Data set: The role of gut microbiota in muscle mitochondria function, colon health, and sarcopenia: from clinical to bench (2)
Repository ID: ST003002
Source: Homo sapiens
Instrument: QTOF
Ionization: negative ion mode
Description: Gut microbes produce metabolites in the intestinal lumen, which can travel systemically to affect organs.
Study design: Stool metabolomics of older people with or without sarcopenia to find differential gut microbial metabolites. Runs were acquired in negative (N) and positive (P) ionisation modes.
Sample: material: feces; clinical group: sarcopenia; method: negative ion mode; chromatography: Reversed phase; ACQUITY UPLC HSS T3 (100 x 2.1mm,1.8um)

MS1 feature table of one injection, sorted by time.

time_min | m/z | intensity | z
8.49 | 241.180 | 7.8e2 | -
8.49 | 513.325 | 7.3e2 | -
8.50 | 511.307 | 4.1e2 | -
8.50 | 339.159 | 3.3e2 | -
8.52 | 455.315 | 9.3e2 | -
8.52 | 495.367 | 4.6e2 | -
8.52 | 102.924 | 3.8e2 | -
8.53 | 244.199 | 4.5e2 | -
8.53 | 197.962 | 3.6e2 | -
8.54 | 255.822 | 3.6e2 | -
8.54 | 221.843 | 2.7e2 | -
8.54 | 216.880 | 5.3e2 | -
8.54 | 270.975 | 2.9e2 | -
8.55 | 222.952 | 7.8e2 | -
8.55 | 335.222 | 5.5e2 | -
8.56 | 398.218 | 1.2e3 | -
8.56 | 449.214 | 4.4e2 | -
8.56 | 983.989 | 2.9e2 | -
8.57 | 452.277 | 1.4e3 | -
8.58 | 284.931 | 3.4e2 | -
8.58 | 201.905 | 2.8e2 | -
8.58 | 493.351 | 2.6e2 | -
8.59 | 204.970 | 2.7e2 | -
8.59 | 465.302 | 3.9e2 | -
8.59 | 243.790 | 3.1e2 | -
8.60 | 696.373 | 7.3e2 | 1
8.61 | 633.377 | 8.5e2 | -
8.61 | 460.282 | 3.3e2 | -
8.62 | 201.025 | 5.3e2 | -
8.62 | 521.293 | 5.2e2 | -
8.63 | 225.926 | 8.0e2 | -
8.63 | 524.310 | 4.0e2 | -
8.63 | 551.303 | 2.6e2 | -
8.64 | 515.303 | 4.1e2 | -
8.64 | 495.366 | 4.9e2 | -
8.64 | 101.925 | 3.0e2 | -
8.64 | 471.322 | 2.9e2 | -
8.65 | 514.336 | 7.6e2 | -
8.65 | 197.190 | 3.7e2 | -
8.65 | 271.227 | 3.2e2 | -
8.65 | 612.892 | 3.0e2 | -
8.67 | 768.861 | 3.3e2 | -
8.68 | 255.232 | 1.3e3 | -
8.68 | 510.235 | 3.9e2 | -
8.68 | 534.278 | 3.6e2 | -
8.69 | 537.254 | 1.2e3 | 1
8.69 | 927.542 | 4.2e2 | -
8.69 | 551.302 | 4.1e2 | -
8.69 | 550.245 | 3.1e2 | -
8.69 | 556.346 | 4.8e2 | -
8.69 | 770.861 | 3.6e2 | -
8.69 | 434.326 | 3.3e2 | -
8.69 | 540.351 | 2.5e2 | -
8.71 | 500.912 | 3.6e2 | -
8.71 | 60.988 | 3.0e2 | -
8.71 | 525.323 | 2.9e2 | -
8.72 | 696.373 | 7.5e2 | 1
8.74 | 983.990 | 3.1e2 | -
8.74 | 373.273 | 8.3e2 | -
8.75 | 497.293 | 3.3e2 | -
8.76 | 539.333 | 3.6e2 | -
8.77 | 409.343 | 1.1e3 | -
8.77 | 481.260 | 4.6e2 | -
8.77 | 445.320 | 3.0e2 | -
8.78 | 507.322 | 1.3e3 | 1
8.78 | 271.227 | 8.2e2 | -
8.78 | 479.336 | 7.6e2 | -
8.78 | 472.336 | 7.2e2 | -
8.78 | 509.268 | 3.8e2 | -
8.78 | 557.317 | 3.7e2 | -
8.78 | 554.340 | 3.3e2 | -
8.78 | 542.331 | 3.1e2 | -
8.79 | 513.325 | 4.0e2 | -
8.79 | 467.245 | 4.0e2 | -
8.79 | 680.399 | 4.5e2 | -
8.82 | 465.302 | 3.3e2 | -
8.82 | 255.821 | 2.9e2 | -
8.83 | 141.017 | 8.6e2 | -
8.83 | 192.958 | 3.4e2 | -
8.83 | 493.294 | 3.2e2 | -
8.84 | 160.936 | 3.4e2 | -
8.84 | 219.845 | 3.0e2 | -
8.85 | 170.888 | 3.0e2 | -
8.86 | 257.819 | 3.0e2 | -
8.87 | 373.273 | 4.8e2 | -
8.88 | 204.971 | 2.6e2 | -
8.89 | 313.237 | 4.9e2 | -
8.89 | 650.865 | 3.8e2 | -
8.89 | 505.351 | 3.4e2 | -
8.89 | 295.227 | 7.0e2 | -
8.89 | 495.367 | 5.6e2 | -
8.91 | 471.345 | 6.5e2 | -
8.91 | 455.246 | 5.2e2 | -
8.91 | 551.392 | 4.0e2 | -
8.91 | 333.279 | 3.4e2 | -
8.91 | 212.910 | 2.4e2 | -
8.92 | 257.211 | 1.2e3 | -
8.92 | 355.263 | 4.3e2 | -
8.93 | 218.876 | 3.6e2 | -
8.95 | 513.355 | 4.9e2 | -
8.95 | 620.340 | 4.6e2 | -
8.95 | 557.348 | 4.0e2 | -
8.97 | 374.208 | 3.0e2 | -
8.98 | 255.196 | 6.2e2 | -
9.01 | 507.320 | 1.2e3 | -
9.01 | 245.895 | 8.8e2 | -
9.01 | 59.015 | 6.1e2 | -
9.01 | 509.320 | 4.3e2 | -
9.03 | 536.206 | 4.5e2 | -
9.03 | 201.802 | 3.0e2 | -
9.05 | 525.323 | 4.4e2 | -
9.06 | 345.243 | 4.0e2 | -
9.07 | 160.935 | 3.1e2 | -
9.08 | 269.212 | 7.7e2 | -
9.08 | 529.220 | 3.8e2 | -
9.08 | 204.970 | 3.2e2 | -
9.08 | 983.989 | 3.0e2 | -
9.11 | 373.204 | 1.3e3 | 1
9.11 | 768.860 | 3.4e2 | -
9.12 | 466.293 | 8.2e2 | 1
9.13 | 460.266 | 4.3e2 | -
9.13 | 457.292 | 4.0e2 | -
9.13 | 751.586 | 5.5e2 | -
9.13 | 411.266 | 5.3e2 | -
9.13 | 201.801 | 3.4e2 | -
9.14 | 234.819 | 2.7e2 | -
9.17 | 371.258 | 5.2e2 | -
9.17 | 101.002 | 4.3e2 | -
9.18 | 221.155 | 3.2e2 | -
9.19 | 146.966 | 1.2e3 | -
9.20 | 539.339 | 5.0e2 | 1
9.23 | 201.906 | 4.2e2 | -
9.23 | 269.210 | 3.6e2 | -
9.23 | 556.346 | 2.9e2 | -
9.24 | 466.292 | 5.5e2 | -
9.25 | 538.127 | 3.5e2 | -
9.26 | 435.310 | 9.5e2 | 1
9.26 | 313.237 | 6.2e2 | -
9.27 | 103.977 | 8.2e2 | -
9.27 | 433.248 | 6.2e2 | -
9.27 | 212.911 | 4.9e2 | -
9.27 | 536.130 | 3.4e2 | -
9.28 | 460.267 | 1.4e3 | 1
9.28 | 560.191 | 1.2e3 | 1
9.28 | 773.566 | 1.0e3 | 1
9.28 | 457.292 | 6.4e2 | -
9.28 | 525.323 | 3.3e2 | -
9.28 | 770.860 | 3.3e2 | -
9.29 | 515.206 | 3.1e2 | -
9.31 | 562.223 | 3.4e2 | -
9.32 | 164.836 | 3.1e2 | -
9.33 | 197.962 | 5.8e2 | -
9.34 | 160.936 | 3.1e2 | -
9.35 | 568.359 | 8.3e2 | -
9.35 | 59.015 | 5.6e2 | -
9.35 | 544.315 | 5.3e2 | -
9.35 | 626.275 | 5.1e2 | -
9.36 | 571.334 | 9.6e2 | 1
9.36 | 585.249 | 4.4e2 | -
9.36 | 556.346 | 3.7e2 | -
9.37 | 485.326 | 8.9e2 | 1
9.37 | 548.321 | 7.0e2 | -
9.37 | 507.367 | 5.2e2 | -
9.37 | 471.346 | 4.6e2 | -
9.37 | 549.322 | 4.2e2 | -
9.37 | 333.279 | 3.8e2 | -
9.37 | 983.990 | 3.5e2 | -
9.38 | 201.025 | 3.6e2 | -
9.38 | 269.211 | 4.1e2 | -
9.39 | 271.227 | 1.0e3 | -
9.40 | 403.279 | 4.6e2 | -
9.40 | 433.293 | 3.6e2 | -
9.43 | 373.274 | 1.2e3 | -
9.43 | 500.913 | 3.3e2 | -
9.45 | 213.186 | 1.1e3 | -
9.46 | 243.196 | 7.5e2 | -
9.46 | 101.002 | 4.4e2 | -
9.50 | 226.977 | 3.5e2 | -
9.51 | 201.025 | 3.4e2 | -
9.52 | 399.288 | 3.6e2 | -
9.52 | 297.152 | 3.2e2 | -
9.52 | 201.906 | 4.0e2 | -
9.53 | 269.211 | 4.1e2 | -
9.55 | 245.895 | 3.6e2 | -
9.57 | 281.172 | 3.9e2 | -
9.61 | 465.302 | 4.0e2 | -
9.63 | 281.247 | 4.1e2 | -
9.66 | 227.201 | 4.7e2 | -
9.66 | 295.227 | 4.5e2 | -
9.66 | 253.794 | 3.3e2 | -
9.70 | 299.258 | 1.1e3 | -
9.70 | 770.861 | 3.5e2 | -
9.70 | 335.235 | 2.7e2 | -
9.72 | 569.256 | 7.6e2 | -
9.72 | 414.266 | 6.4e2 | -
9.72 | 83.931 | 3.4e2 | -
9.73 | 538.384 | 8.5e2 | -
9.73 | 463.180 | 6.6e2 | -
9.73 | 469.330 | 6.3e2 | -
9.73 | 555.298 | 5.5e2 | -
